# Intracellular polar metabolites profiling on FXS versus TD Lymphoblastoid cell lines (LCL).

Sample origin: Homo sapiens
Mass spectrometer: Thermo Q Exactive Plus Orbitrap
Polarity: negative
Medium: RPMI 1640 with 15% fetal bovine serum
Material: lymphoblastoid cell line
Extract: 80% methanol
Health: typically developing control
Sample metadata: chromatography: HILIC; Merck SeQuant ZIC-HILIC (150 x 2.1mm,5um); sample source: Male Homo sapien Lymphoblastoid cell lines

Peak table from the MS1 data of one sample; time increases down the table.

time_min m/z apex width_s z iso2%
7.30 130.086 3.8e5 25 - -
7.30 172.829 2.9e5 10 - -
7.30 283.030 2.0e5 8 - -
7.30 152.871 1.6e5 14 - -
7.30 319.007 9.8e4 7 - -
7.30 335.050 4.7e4 7 - -
7.30 246.947 4.5e4 6 - -
7.30 173.118 4.5e4 6 - -
7.31 325.095 1.3e5 9 1 -
7.31 239.004 1.1e5 11 - -
7.31 282.034 5.3e4 10 - -
7.31 321.004 5.0e4 9 - -
7.33 168.835 4.3e5 9 - -
7.33 168.017 9.3e4 7 - -
7.33 154.868 8.8e4 10 - -
7.33 124.039 6.7e4 172 - -
7.33 144.029 6.4e4 6 - -
7.33 149.035 6.3e4 13 - -
7.33 248.945 6.3e4 4 - -
7.33 176.825 6.2e4 10 - -
7.33 98.035 5.9e4 13 - -
7.33 138.859 5.9e4 22 - -
7.33 261.056 4.4e4 10 - -
7.33 254.882 4.2e4 6 - -
7.35 163.839 4.5e5 17 - -
7.35 168.831 2.1e5 14 - -
7.35 260.998 2.0e5 7 1 109
7.35 174.078 1.2e5 23 - -
7.35 174.828 1.1e5 10 - -
7.35 259.059 8.4e4 10 - -
7.35 74.960 8.0e4 19 - -
7.35 369.121 6.7e4 10 - -
7.35 159.844 6.7e4 17 - -
7.35 135.894 6.6e4 12 - -
7.35 256.059 6.1e4 14 - -
7.35 231.100 4.9e4 4 - -
7.35 187.073 4.8e4 7 - -
7.35 111.008 4.6e4 7 - -
7.35 228.063 4.4e4 4 - -
7.36 268.960 4.9e4 9 - -
7.37 166.835 4.5e5 14 - -
7.37 209.934 1.1e5 14 - -
7.37 195.010 8.1e4 7 - -
7.37 303.002 6.0e4 7 - -
7.37 305.045 5.7e4 13 - -
7.37 172.051 4.2e4 6 - -
7.40 210.931 4.4e5 13 - -
7.40 288.909 3.2e5 10 - -
7.40 193.013 2.3e5 12 - -
7.40 114.030 1.9e5 10 - -
7.40 338.966 1.2e5 7 1 82
7.40 330.919 1.1e5 17 1 56
7.40 268.801 1.0e5 13 - -
7.40 161.841 7.0e4 17 - -
7.40 362.027 6.2e4 10 - -
7.40 418.113 5.9e4 10 - -
7.40 475.111 5.6e4 9 1 -
7.40 441.001 5.0e4 10 - -
7.40 234.921 5.0e4 17 - -
7.40 371.009 4.7e4 7 - -
7.40 313.909 4.4e4 16 - -
7.40 302.990 5.5e4 9 1 44
7.42 371.137 2.5e5 7 1 -
7.42 363.023 2.4e5 10 1 -
7.42 138.874 2.4e5 13 - -
7.42 136.876 2.3e5 13 - -
7.42 110.925 1.5e5 29 - -
7.42 364.889 1.3e5 10 1 53
7.42 178.072 1.3e5 12 - -
7.42 150.885 1.3e5 10 - -
7.42 191.019 9.4e4 22 - -
7.42 287.912 8.8e4 12 - -
7.42 140.871 8.6e4 10 - -
7.42 370.140 7.0e4 10 - -
7.42 267.035 6.9e4 11 - -
7.42 154.061 6.7e4 13 - -
7.42 195.051 6.5e4 14 - -
7.42 116.003 6.1e4 12 - -
7.42 370.869 5.6e4 19 - -
7.42 182.861 5.2e4 10 - -
7.42 329.923 4.8e4 13 - -
7.42 249.024 4.8e4 10 - -
7.45 98.023 4.2e5 32 - -
7.45 112.984 3.8e5 6 - -
7.45 93.008 3.4e5 23 - -
7.45 184.062 2.1e5 23 - -
7.45 166.061 1.6e5 22 - -
7.45 152.883 1.6e5 12 - -
7.45 94.003 1.5e5 7 - -
7.45 190.892 1.4e5 12 - -
7.45 206.072 1.3e5 12 - -
7.45 97.003 1.3e5 13 - -
7.45 192.889 1.1e5 12 - -
7.45 346.891 1.1e5 21 - -
7.45 137.046 1.1e5 13 - -
7.45 134.942 9.6e4 12 - -
7.45 310.902 9.5e4 16 - -
7.45 177.859 9.0e4 29 - -
7.45 266.804 7.8e4 9 - -
7.45 243.045 6.8e4 12 - -
